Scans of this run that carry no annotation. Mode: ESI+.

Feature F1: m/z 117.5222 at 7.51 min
M/Z,RA
76.9338,100
94.9417,65
112.9482,52
114.0168,18

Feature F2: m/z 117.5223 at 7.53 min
M/Z,RA
94.9423,100
111.9675,72
76.9367,60
104.9377,41
75.9240,31

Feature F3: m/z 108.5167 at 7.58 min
M/Z,RA
97.0091,100
98.0115,81
89.0048,62
106.0145,49
102.9511,31
88.0034,26

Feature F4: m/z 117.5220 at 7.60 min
M/Z,RA
76.9297,100
94.9447,97
112.9495,54
75.9231,37

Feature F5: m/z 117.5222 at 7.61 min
M/Z,RA
75.9168,100
95.0136,92
75.9487,67
112.9511,64
100.0413,56
76.9342,44
94.9372,39

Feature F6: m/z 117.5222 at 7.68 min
M/Z,RA
76.9313,100
94.9411,98
112.9514,98
75.9463,66
92.9465,26

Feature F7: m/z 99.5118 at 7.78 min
M/Z,RA
97.0092,100
88.0038,46
98.0066,11
89.0055,8
92.9444,6
94.9371,6

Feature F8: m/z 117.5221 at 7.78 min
M/Z,RA
75.9361,100
76.9340,77
95.9427,41
93.9554,34

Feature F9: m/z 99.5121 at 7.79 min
M/Z,RA
97.0093,100
98.0069,42
89.0043,14
88.0235,8
88.0028,7

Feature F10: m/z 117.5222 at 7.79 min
M/Z,RA
94.9424,100
100.1013,41
104.9383,41
115.9626,23

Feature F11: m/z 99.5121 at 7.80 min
M/Z,RA
97.0082,100
98.0081,22
88.0030,14
80.9397,5
89.0935,4
74.9378,3

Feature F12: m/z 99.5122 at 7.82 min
M/Z,RA
97.0098,100
92.9478,20
89.0059,16
98.0073,16
88.0049,15
80.9689,7
94.9370,5

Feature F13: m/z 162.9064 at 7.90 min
M/Z,RA
147.0805,100
146.0963,78
134.0682,68
124.0846,54
114.0888,52
116.9711,50
83.0597,48
133.9716,48
121.0761,46
144.0564,46
111.0885,44
77.9420,42
118.9681,40
132.9691,38

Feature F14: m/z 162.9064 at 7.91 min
M/Z,RA
122.0816,100
146.0623,92
126.0031,81
124.0836,76
114.9532,68
124.0609,65
147.0551,65
148.0873,65
144.9565,62
149.0907,59
117.9389,51
123.0914,51
132.9664,51

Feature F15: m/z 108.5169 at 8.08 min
M/Z,RA
82.0687,100
74.9369,61
107.0103,61

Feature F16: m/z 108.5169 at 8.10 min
M/Z,RA
97.0085,100
88.0003,36
92.0436,28

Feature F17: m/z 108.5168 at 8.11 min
M/Z,RA
106.0145,100
97.0070,25

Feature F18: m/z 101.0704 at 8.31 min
M/Z,RA
101.0698,100
98.0104,7

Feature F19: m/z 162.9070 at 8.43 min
M/Z,RA
151.9861,100
124.0871,69
114.9571,66
142.0900,56
109.0833,42
122.0713,39
136.0860,39
107.0786,37
124.0512,37
132.9637,37
123.0541,35
133.9751,35
137.9288,34
102.9468,32

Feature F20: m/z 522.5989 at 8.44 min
M/Z,RA
522.5998,100
298.3510,17
184.8908,6
270.2871,4
490.4446,4
236.9944,4
192.8941,3
226.9504,3
299.0769,3
95.0846,3
136.1131,3
232.9582,3
270.3085,3
336.0221,3

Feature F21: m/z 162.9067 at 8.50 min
M/Z,RA
124.0851,100
107.0604,84
144.0355,82
82.0653,75
148.9599,70
151.9879,68
106.0775,66
149.0865,61
135.0709,59
147.0913,59
162.9103,59
114.9568,57
118.0647,57
123.0665,55

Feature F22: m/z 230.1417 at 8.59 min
M/Z,RA
184.8896,100
105.0429,87
190.9062,79
133.0742,63
161.0816,63
130.0509,61
173.1163,61
203.1048,58
195.0738,55
123.0840,47
163.0847,47
165.9580,47
191.9027,47
172.0879,45

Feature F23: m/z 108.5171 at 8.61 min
M/Z,RA
106.0149,100
93.0422,91
97.0075,56

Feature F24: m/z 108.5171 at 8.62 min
M/Z,RA
97.0101,100
94.0538,80

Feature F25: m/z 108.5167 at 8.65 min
M/Z,RA
97.0088,100
98.0191,32

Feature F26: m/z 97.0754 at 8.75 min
M/Z,RA
97.0756,100
96.0630,11
97.0412,9
97.0092,5

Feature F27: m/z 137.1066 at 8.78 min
M/Z,RA
137.1065,100
109.0724,13
116.0270,9
123.0908,8
96.0407,8
110.0698,8
81.0471,8
121.0757,8
121.0942,8
118.0652,7
123.0534,6
119.0573,5

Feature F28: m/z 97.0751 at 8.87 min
M/Z,RA
97.0752,100
97.0576,17

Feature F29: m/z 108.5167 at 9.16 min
M/Z,RA
83.0544,100
92.0431,95
78.9980,52

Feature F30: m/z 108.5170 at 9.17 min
M/Z,RA
78.0469,100
86.9965,92

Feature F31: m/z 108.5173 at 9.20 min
M/Z,RA
92.0401,100
98.9523,59

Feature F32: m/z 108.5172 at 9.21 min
M/Z,RA
108.5142,100
105.8201,63

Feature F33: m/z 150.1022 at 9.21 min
M/Z,RA
150.0992,100
134.0699,21
109.0779,17
82.9416,17
80.9432,15
135.0920,12
110.0563,11
111.0909,11
116.9613,10
121.0681,10
133.0759,9
137.0753,8
124.0842,6

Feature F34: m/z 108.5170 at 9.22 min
M/Z,RA
97.0105,100
99.5129,61

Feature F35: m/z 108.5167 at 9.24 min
M/Z,RA
108.5196,100
93.0416,78

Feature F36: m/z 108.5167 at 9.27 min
M/Z,RA
93.0533,100
83.0610,70
98.9447,67
82.0644,63

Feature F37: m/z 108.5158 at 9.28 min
M/Z,RA
93.0433,100

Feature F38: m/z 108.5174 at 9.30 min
M/Z,RA
108.0812,100
107.9699,29
108.0441,23

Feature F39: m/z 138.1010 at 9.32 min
M/Z,RA
138.1029,100
122.0482,8
97.0743,7
109.0786,6
123.0720,6
96.0692,6
79.0568,5
98.0674,5
121.0775,5
107.0116,5
80.9460,4

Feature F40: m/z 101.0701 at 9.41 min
M/Z,RA
101.0695,100
84.0818,4

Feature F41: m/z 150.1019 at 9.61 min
M/Z,RA
150.0994,100
111.0593,23
116.9693,18
136.0997,12
82.9437,9
91.0505,9
93.0669,9
120.9907,9
123.0929,8
90.9792,8
96.0527,8
109.0751,8
124.0850,8
135.0558,7

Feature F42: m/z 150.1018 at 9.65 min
M/Z,RA
150.0990,100
80.9453,26
116.9708,16
110.0748,12
91.9804,10
92.0448,10
108.0722,8
117.0569,8
124.1138,8
135.0944,8
121.0704,7
109.0770,6
118.9617,6
109.0588,6

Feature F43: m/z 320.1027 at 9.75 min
M/Z,RA
252.1162,100
254.1103,27
176.1439,22
146.0923,17
162.0966,16
131.0655,15
253.1105,14
318.3516,13
174.0686,12
235.0679,11
152.0854,10
264.1712,10
224.1143,10
320.0979,9

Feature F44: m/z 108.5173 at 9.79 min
M/Z,RA
80.0498,100
83.0620,65

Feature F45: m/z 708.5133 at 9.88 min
M/Z,RA
663.4577,100
495.2652,73
664.4546,49
439.2026,46
706.4860,35
327.0796,34
706.1475,33
496.2728,28
551.3361,27
607.3960,25
708.5088,24
383.1424,23
706.8196,23
665.4565,13

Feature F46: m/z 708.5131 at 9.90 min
M/Z,RA
663.4568,100
495.2658,72
664.4568,44
706.1548,39
706.4816,37
327.0757,31
706.8167,27
607.4003,27
439.2026,20
496.2701,15
551.3248,13
708.5095,12
665.4577,11
383.1371,11

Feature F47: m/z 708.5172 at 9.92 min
M/Z,RA
663.4525,100
706.4830,94
706.1517,56
664.4622,53
495.2669,49
706.8174,24
607.3960,23
496.2732,21
439.2052,20
327.0776,16
251.0496,16
383.1451,16
708.5149,16
551.3292,16

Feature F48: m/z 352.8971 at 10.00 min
M/Z,RA
230.1422,100
124.0851,44
148.0832,27
231.1406,21
158.9649,17
90.9770,14
218.9226,8
216.9219,8
242.1148,7
213.1090,7
226.9461,6
231.0074,6
149.0956,5
232.1483,5

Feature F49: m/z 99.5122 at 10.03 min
M/Z,RA
97.0093,100
98.0071,22
88.0039,22
89.0026,7
87.0057,4
78.9998,3
96.0083,3
74.9353,3
79.9963,3

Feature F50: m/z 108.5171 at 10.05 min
M/Z,RA
96.0088,100
87.0038,86
97.0092,30
106.0143,28
98.0118,25
86.0059,23
105.0147,13
95.0108,6
88.0065,6
100.0124,4
107.0129,4
77.9990,3
99.9470,3
104.0167,3

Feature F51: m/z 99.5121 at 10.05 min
M/Z,RA
97.0088,100
98.0068,28
88.0038,26
87.0038,20
96.0090,13
89.0001,5
74.9376,2
78.0007,2

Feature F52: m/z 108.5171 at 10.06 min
M/Z,RA
87.0037,100
96.0093,96
105.0138,18
86.0063,16
95.0111,16
97.0105,11
106.0134,9
98.0120,7
77.9981,5
90.9466,4
107.0146,3
99.9491,3
88.0047,3
104.0169,3

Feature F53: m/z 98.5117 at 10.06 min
M/Z,RA
97.0088,100
96.0091,98
87.0038,91
88.0045,36
86.0058,10
95.0111,9
77.9984,9
88.0237,7
78.9995,5
74.9361,3
88.9995,3
90.9488,3
88.0887,2

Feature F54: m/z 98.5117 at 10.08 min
M/Z,RA
96.0091,100
87.0036,84
97.0094,43
88.0044,10
90.9470,7
77.9983,6
86.0063,6
88.0223,5
95.0120,5

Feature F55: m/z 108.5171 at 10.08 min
M/Z,RA
96.0088,100
87.0036,91
86.0060,18
105.0144,12
95.0096,10
77.9997,8
97.0087,3
98.0115,2

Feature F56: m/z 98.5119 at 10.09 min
M/Z,RA
96.0090,100
87.0042,71
97.0092,20
88.0041,7
77.9991,6
95.0112,4
86.0055,3
88.0217,2

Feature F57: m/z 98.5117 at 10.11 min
M/Z,RA
96.0090,100
87.0039,95
97.0095,15
86.0064,7
95.0117,7
90.9471,6
77.9982,5
88.0050,4

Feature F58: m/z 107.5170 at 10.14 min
M/Z,RA
95.0108,100
86.0075,77
88.9315,22
104.0160,20
96.0102,15
90.9485,11
97.9520,10
97.0319,10
88.9524,9
104.0375,9
106.0120,8
87.0057,8
85.9653,7
88.0205,7

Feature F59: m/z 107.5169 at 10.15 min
M/Z,RA
95.0115,100
86.0066,93
97.0286,23
96.0096,22
87.0042,20
106.0143,9
88.9305,9
104.0164,9
77.0036,7
105.0142,6
96.0386,5
98.0122,4
75.9450,4
77.9994,4

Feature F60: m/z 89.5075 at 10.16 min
M/Z,RA
87.0038,100
77.9986,6
86.0056,6
88.0050,3

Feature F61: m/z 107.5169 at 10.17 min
M/Z,RA
86.0064,100
95.0109,60
96.0083,43
97.0290,34
87.0055,23
105.0144,22
106.0140,15
77.0046,14
80.0581,14
90.9038,12
103.9974,12
85.9368,11
104.0092,11
98.0147,10

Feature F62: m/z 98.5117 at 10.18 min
M/Z,RA
96.0089,100
87.0040,83
97.0095,6
95.0105,5
86.0064,5
90.9470,4
77.9984,4

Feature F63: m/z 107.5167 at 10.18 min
M/Z,RA
95.0112,100
86.0069,97
104.0178,30
87.0028,29
96.0072,24
88.9299,11
90.9473,10
86.1081,6
97.9540,6
89.9400,6
94.0104,5
97.0097,5
95.0314,5
88.9498,4

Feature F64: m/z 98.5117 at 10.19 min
M/Z,RA
96.0087,100
87.0039,92
86.0065,5
95.0112,5
97.0101,4
77.9985,3
90.9465,3

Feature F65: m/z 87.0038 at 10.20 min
M/Z,RA
87.0025,100
84.0016,11

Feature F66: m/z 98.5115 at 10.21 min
M/Z,RA
96.0087,100
87.0038,87
86.0063,5
77.9983,4
95.0117,4
97.0099,4
90.9472,3

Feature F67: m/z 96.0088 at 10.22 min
M/Z,RA
86.0057,100
96.0098,71
87.0035,45
93.0006,11
94.0079,10

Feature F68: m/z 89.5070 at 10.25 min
M/Z,RA
87.0037,100
86.0067,7
77.9986,4
88.0054,2

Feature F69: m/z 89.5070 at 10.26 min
M/Z,RA
87.0037,100
86.0067,5
77.9986,3

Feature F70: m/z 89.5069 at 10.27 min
M/Z,RA
87.0039,100
86.0067,5
77.9981,4

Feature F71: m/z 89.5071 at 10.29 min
M/Z,RA
87.0036,100
77.9989,7
86.0064,6

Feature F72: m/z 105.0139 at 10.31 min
M/Z,RA
90.0181,100
96.0136,68
103.0170,40
99.0215,32
93.9513,31
103.0500,31
88.0209,29
76.9327,25
81.0156,23
97.0090,20
86.9359,19
89.0029,15

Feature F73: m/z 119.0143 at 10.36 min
M/Z,RA
96.0097,100
113.9642,98
108.0168,51
105.0141,48
90.9486,29
89.9630,26
100.9449,24
97.9540,22
112.9692,22
111.9666,21
97.0100,19
87.0002,17
100.0134,13
85.0040,10

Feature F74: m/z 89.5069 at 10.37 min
M/Z,RA
87.0038,100
86.0062,8
77.9984,4

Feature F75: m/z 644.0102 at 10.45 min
M/Z,RA
644.0121,100
170.9231,14
500.0893,14
589.9691,13
190.8730,13
500.7275,12
529.7166,12
105.0339,11
354.7194,11
412.7026,11
554.6688,11
332.7433,11
437.8401,11
169.9591,10

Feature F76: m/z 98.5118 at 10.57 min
M/Z,RA
96.0093,100
87.0032,97
95.0102,9
97.0093,6
78.0038,3
95.8887,3
77.9905,3
96.0777,2

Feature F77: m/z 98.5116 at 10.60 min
M/Z,RA
96.0089,100
87.0036,83
86.0065,17
77.9994,6
88.0237,4
77.9881,3
88.0001,3

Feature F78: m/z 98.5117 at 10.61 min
M/Z,RA
87.0039,100
96.0094,86
95.0079,8
90.9489,6
86.0073,5
88.0053,3
78.0008,3
81.0294,2
81.9581,2
78.9483,2

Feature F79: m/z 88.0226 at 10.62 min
M/Z,RA
86.5058,100

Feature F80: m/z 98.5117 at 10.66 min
M/Z,RA
87.0038,100
96.0093,73
86.0079,6
95.0117,5
97.0106,5
77.9967,4
91.9476,4
87.0657,3

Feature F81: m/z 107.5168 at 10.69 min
M/Z,RA
95.0123,100
86.0062,49
87.0046,28
97.0103,20
96.0054,14
97.0292,14
88.9305,13
94.0047,13
90.8953,10
105.9949,10
90.9464,9
88.9503,9

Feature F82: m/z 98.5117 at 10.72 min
M/Z,RA
96.0092,100
87.0039,80
95.0108,7
88.0223,6
97.0080,4
77.9971,3
86.0074,3

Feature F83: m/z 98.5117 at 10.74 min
M/Z,RA
96.0090,100
87.0033,95
97.0098,5
88.0181,3
77.9994,3
90.9486,3
88.0042,2

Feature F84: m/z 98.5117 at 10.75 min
M/Z,RA
96.0088,100
87.0042,61
88.0225,9
95.0111,6
86.0055,5
77.9973,4
79.0193,4
95.9837,3
90.9472,3
86.9580,2

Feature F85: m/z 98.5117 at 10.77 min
M/Z,RA
96.0096,100
87.0042,69
95.0115,7
86.0044,5
97.0062,5
90.9501,4
77.9994,4
88.0252,3
79.0201,3
88.0033,3
91.9947,2
87.0292,2
87.0628,2

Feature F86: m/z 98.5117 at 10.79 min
M/Z,RA
87.0036,100
96.0088,89
77.9971,11
97.0102,9
90.9481,4
95.0111,4
86.9832,3

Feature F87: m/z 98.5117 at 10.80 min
M/Z,RA
96.0091,100
87.0033,51
95.0102,19
97.0098,12
90.9485,11
87.0194,8
87.0884,8
79.0129,8
86.0072,4

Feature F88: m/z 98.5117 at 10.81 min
M/Z,RA
96.0089,100
87.0040,46
90.9448,8
95.0108,4
88.0022,3
86.9362,2
96.1168,2

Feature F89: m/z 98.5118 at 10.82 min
M/Z,RA
96.0089,100
87.0039,80
97.0099,11
90.9449,9
86.0063,8
77.9989,4
87.0367,3
94.9052,3
86.9749,2
88.9013,2

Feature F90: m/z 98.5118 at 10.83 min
M/Z,RA
87.0043,100
96.0086,86
95.0109,13
77.9974,10
90.9496,5
88.0065,3

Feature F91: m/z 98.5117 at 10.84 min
M/Z,RA
96.0088,100
87.0039,67
77.9995,9
88.0225,7
97.0097,4
79.0196,3

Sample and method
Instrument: maXis 4G
Run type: blank
Data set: AMG Bloom Attack
MassIVE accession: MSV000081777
